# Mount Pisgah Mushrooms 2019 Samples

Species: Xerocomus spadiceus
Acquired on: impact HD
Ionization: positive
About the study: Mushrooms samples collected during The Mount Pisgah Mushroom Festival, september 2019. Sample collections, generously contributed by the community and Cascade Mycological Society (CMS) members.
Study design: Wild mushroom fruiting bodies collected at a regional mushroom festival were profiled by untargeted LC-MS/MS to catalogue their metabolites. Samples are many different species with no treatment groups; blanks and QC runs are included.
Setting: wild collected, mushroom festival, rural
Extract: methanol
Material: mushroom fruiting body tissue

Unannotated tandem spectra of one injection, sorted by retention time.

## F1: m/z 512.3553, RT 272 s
144.0771:4 236.1328:100 237.1364:10 414.2790:3 478.3477:4 494.3412:2 496.3584:36 497.3643:6 498.3683:3 512.3547:16

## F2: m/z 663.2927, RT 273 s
98.9552:3 154.9872:22 172.9993:4 211.0176:3 229.0297:6 234.9593:5 247.0411:3 290.9892:4 337.2630:100 338.2663:25

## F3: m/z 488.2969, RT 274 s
74.0642:9 76.0434:8 107.0572:10 119.0594:100 120.0628:10 135.0554:29 185.0172:36 231.0263:13 236.1334:16 486.3561:9

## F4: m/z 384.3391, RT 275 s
140.0825:2 154.0995:9 172.1114:11 210.1665:6 228.1786:100 229.1819:15 384.3388:2

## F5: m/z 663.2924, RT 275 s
98.9547:4 154.9874:20 172.9991:4 211.0180:4 229.0301:7 234.9594:4 247.0415:3 290.9894:3 337.2632:100 338.2664:25

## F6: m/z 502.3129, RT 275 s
88.0817:35 119.0591:51 135.0555:21 159.0689:22 188.0498:50 194.9831:100 236.1332:15 311.2458:37 499.3854:15 500.3345:12

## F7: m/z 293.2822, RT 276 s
81.0391:3 93.0400:5 95.0561:4 105.0418:3 107.0576:3 153.1155:26 223.1995:57 224.2021:8 291.2668:4 293.2822:100

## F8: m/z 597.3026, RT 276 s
95.0562:5 98.9551:6 109.0733:4 154.9873:15 172.9993:4 261.0222:4 263.2220:7 335.0623:4 337.2630:100 338.2663:25

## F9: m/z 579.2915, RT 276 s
95.0563:9 98.9551:19 109.0729:9 122.0714:5 154.9873:100 245.2093:11 263.2220:26 317.0515:8 337.2632:38 338.2657:10

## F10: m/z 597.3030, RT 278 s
81.0387:3 95.0562:5 98.9553:7 154.9873:15 172.9995:5 261.0215:4 263.2216:7 335.0621:4 337.2631:100 338.2660:25

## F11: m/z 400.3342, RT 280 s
71.0527:10 88.0817:100 105.0410:31 147.0931:7 165.1048:8 257.1841:12 271.1542:6 328.2231:7 398.3105:20 400.3298:44

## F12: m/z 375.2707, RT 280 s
105.0414:21 271.2027:6 274.2025:14 275.2065:2 278.1757:2 306.2306:62 307.2333:11 310.2067:2 373.2529:3 375.2708:100

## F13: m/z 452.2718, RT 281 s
95.0563:3 121.0751:3 135.0918:4 154.9875:5 237.2039:4 280.2497:16 281.2531:3 311.2461:100 312.2492:20 313.2521:3

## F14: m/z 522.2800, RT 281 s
88.0089:5 95.0562:4 98.9554:5 154.9870:11 172.9993:12 245.2098:4 263.2220:10 337.2632:100 338.2665:26 350.2591:11

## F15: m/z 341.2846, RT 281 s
105.0417:12 106.0454:1 124.0735:1 167.1325:2 207.1669:1 237.2160:4 244.1900:2 271.2028:8 272.2061:1 341.2846:100

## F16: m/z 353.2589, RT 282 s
93.0401:42 95.0563:35 105.0413:56 135.0924:26 159.0943:28 163.1258:26 243.1947:30 261.2064:42 284.1985:100 298.2147:62

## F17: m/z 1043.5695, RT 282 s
106.0218:12 154.9874:8 263.2224:17 337.2636:100 338.2669:21 350.2596:9 417.2336:15 504.2688:24 522.2800:65 523.2832:18

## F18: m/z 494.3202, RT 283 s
86.0660:5 104.0788:23 105.0417:3 124.9740:6 184.0529:100 185.0561:6 236.1327:4 311.2461:4 476.3106:4 494.3226:14

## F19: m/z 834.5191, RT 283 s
106.0222:10 154.9875:12 172.9996:7 263.2220:16 337.2635:100 338.2669:24 350.2595:9 417.2336:8 504.2688:11 522.2792:23

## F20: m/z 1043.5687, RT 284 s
106.0217:12 154.9873:9 263.2223:17 337.2633:100 338.2664:22 350.2592:9 417.2330:14 504.2683:24 522.2795:61 523.2827:17

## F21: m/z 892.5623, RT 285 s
106.0217:9 154.9866:9 263.2220:17 337.2632:100 338.2667:23 350.2584:9 417.2338:9 504.2687:10 522.2789:23 523.2838:7

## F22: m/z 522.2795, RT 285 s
88.0089:12 95.0563:7 98.9552:13 106.0219:5 154.9870:15 172.9998:16 263.2222:11 337.2629:100 338.2665:25 350.2595:13

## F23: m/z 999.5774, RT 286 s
184.0526:12 337.2631:100 338.2667:22 339.2711:3 478.2880:16 479.2915:4 520.3361:13 521.3394:4 522.2629:2

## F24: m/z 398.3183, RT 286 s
71.0527:10 88.0820:100 89.0856:6 105.0415:6 110.0561:3 220.1628:2 241.1411:3 298.2143:3 332.2006:13 395.3458:2

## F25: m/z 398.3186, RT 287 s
71.0530:6 88.0818:100 89.0844:6 105.0416:14 110.0565:4 298.2170:5 309.1616:5 332.2006:19 395.3515:5 396.3547:5

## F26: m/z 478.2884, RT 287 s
95.0559:4 104.0787:12 184.0524:57 306.2669:5 337.2629:56 338.2659:13 377.2577:15 393.2529:100 394.2557:14 476.3084:5

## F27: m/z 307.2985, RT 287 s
124.0722:1 167.1325:10 181.1496:4 194.1576:1 235.1989:2 237.2157:29 238.2193:4 251.2326:2 305.2821:4 307.2986:100

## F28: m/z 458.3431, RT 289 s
88.0828:3 140.0428:3 144.0783:6 236.1325:100 237.1358:11 440.3311:13 441.3346:5 455.3582:5 456.3546:3 458.3422:67

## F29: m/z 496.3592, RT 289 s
144.0776:4 162.0898:3 236.1324:100 237.1360:13 337.2619:6 457.2263:17 473.1922:9 478.3470:9 479.3528:3 496.3593:40

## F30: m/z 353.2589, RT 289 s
105.0418:100 187.1040:11 206.1461:13 250.2123:44 257.1865:58 258.1879:13 284.1987:58 285.2181:51 297.2196:17 351.2715:13

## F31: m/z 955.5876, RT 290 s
216.0450:5 263.2221:5 306.2671:6 337.2632:91 338.2669:19 417.2331:5 460.2773:27 461.2806:7 478.2883:100 479.2914:26

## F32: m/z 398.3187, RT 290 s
71.0527:11 88.0818:100 89.0847:7 105.0418:10 110.0561:3 124.0745:4 298.2150:6 329.2104:3 332.2014:5 396.2504:3

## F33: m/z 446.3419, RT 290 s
144.0778:5 236.1326:100 237.1359:12 285.2285:3 428.3307:18 429.3344:5 446.3417:74

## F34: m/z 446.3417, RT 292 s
144.0778:5 228.1778:10 236.1324:100 237.1360:10 285.2292:3 428.3296:15 429.3346:4 446.3416:65

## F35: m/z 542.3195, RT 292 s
86.0661:5 104.0787:37 146.9579:22 313.2618:4 337.2630:12 439.2154:3 483.2440:100 484.2471:28 485.2500:5 542.3192:14

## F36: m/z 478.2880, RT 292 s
95.0564:8 105.0411:11 306.2666:15 308.2823:100 309.2852:13 337.2628:91 338.2664:20 354.1408:10 475.2339:15 475.3779:11

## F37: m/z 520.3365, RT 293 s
86.0665:4 104.0787:24 124.9737:6 184.0526:100 185.0558:7 337.2623:6 339.2784:19 431.2705:12 502.3250:4 520.3359:14

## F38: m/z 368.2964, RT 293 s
105.0414:9 201.1187:3 207.1535:3 235.2004:5 237.2148:3 264.2284:6 271.2027:4 298.2152:26 299.2187:6 368.2965:100

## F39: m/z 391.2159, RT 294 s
81.0390:10 95.0555:12 98.9553:46 105.0414:62 109.0734:9 121.0742:22 135.0917:14 154.9870:100 302.1444:37 389.2866:74

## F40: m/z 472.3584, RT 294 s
144.0776:4 162.0898:3 236.1325:100 237.1358:12 454.3471:8 455.3501:2 472.3582:32

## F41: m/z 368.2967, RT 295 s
105.0414:11 167.1325:3 201.1194:2 220.1622:4 264.2282:12 265.2307:2 271.2021:11 298.2149:14 299.2175:3 368.2965:100

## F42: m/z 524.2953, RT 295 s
104.0788:21 172.9996:15 184.0526:81 185.0555:24 337.2623:77 338.2668:20 339.2787:100 340.2809:29 435.2412:10 521.3403:15

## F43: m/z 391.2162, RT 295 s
95.0562:4 98.9549:6 105.0418:48 107.0568:4 154.9878:14 260.0929:5 277.2505:4 285.2204:6 323.1269:6 389.2864:100

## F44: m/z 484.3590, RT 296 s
144.0779:6 153.1035:4 236.1328:100 237.1357:12 238.2003:9 327.2526:6 440.3405:6 466.3472:14 467.3514:5 484.3587:71

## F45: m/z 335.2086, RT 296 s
95.0573:3 105.0400:3 135.0918:2 153.0653:22 194.1446:6 205.1000:12 264.2284:16 265.2343:4 317.1685:8 335.2079:100

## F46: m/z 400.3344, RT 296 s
71.0526:12 88.0821:100 89.0115:4 89.0856:7 105.0424:11 106.0243:3 109.0745:4 121.0397:5 298.2132:5 300.2476:3

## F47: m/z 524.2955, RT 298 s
88.0093:6 98.9552:7 106.0218:4 154.9873:15 172.9995:11 265.2375:8 339.2789:100 340.2822:26 352.2746:12 353.2791:4

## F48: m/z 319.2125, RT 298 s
95.0541:12 105.0411:14 179.1322:30 181.1483:68 195.1649:26 249.2157:55 251.2318:100 265.2491:76 317.1608:12 319.2110:43

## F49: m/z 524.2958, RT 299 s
71.0532:10 88.0820:100 154.9875:22 172.9991:15 184.0520:12 337.2636:18 339.2786:98 340.2820:28 352.2746:15 522.4003:9

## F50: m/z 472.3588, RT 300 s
144.0777:5 236.1328:100 237.1363:11 311.2465:2 454.3473:15 455.3511:5 472.3587:69

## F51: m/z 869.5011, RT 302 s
98.9552:6 154.9873:48 172.9994:13 245.2106:20 263.2221:60 264.2256:12 337.2632:100 338.2667:24 417.2332:15 418.2365:4

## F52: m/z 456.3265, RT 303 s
144.0776:5 148.0731:5 194.0823:10 236.1326:100 237.1363:4 299.2449:3 337.2633:3 338.2670:3 364.2755:6 442.3470:17

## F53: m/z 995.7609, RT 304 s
236.1326:5 480.3646:13 481.3681:4 498.3767:100 498.6718:3 499.0099:2 499.3789:79 500.3813:14 995.7601:5

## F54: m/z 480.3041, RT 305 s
95.0566:4 130.0612:4 135.0918:5 144.0777:24 154.9877:5 222.1161:10 308.2835:17 339.2790:100 340.2830:24 436.3727:6

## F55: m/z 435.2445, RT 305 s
81.0390:15 95.0558:21 98.9554:53 109.0736:16 154.9872:72 172.9991:12 245.2101:14 263.2217:31 337.2621:100 338.2663:20

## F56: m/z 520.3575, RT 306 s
104.0788:24 124.9737:5 184.0528:100 185.0565:5 417.2904:16 418.2938:5 433.2865:96 434.2901:26 504.3414:5 520.3576:20

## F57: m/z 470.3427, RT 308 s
70.0324:8 88.0819:4 116.0437:26 162.0901:46 172.0755:5 208.0993:100 209.1027:10 236.1327:19 378.2915:9 470.3427:41

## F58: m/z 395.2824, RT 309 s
76.0445:20 87.0245:25 88.0107:32 88.0821:26 105.0417:36 133.0355:100 154.9877:23 194.0979:47 292.2538:29 310.2627:28

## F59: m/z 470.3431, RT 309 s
88.0822:15 116.0436:9 144.0778:8 162.0890:18 208.0994:35 236.1328:100 237.1353:13 454.3464:22 467.3626:9 470.3427:22

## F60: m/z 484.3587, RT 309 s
84.0501:23 102.0264:13 130.0607:45 176.1068:32 222.1160:100 223.1193:11 236.1326:64 438.3514:13 468.3632:14 484.3588:93
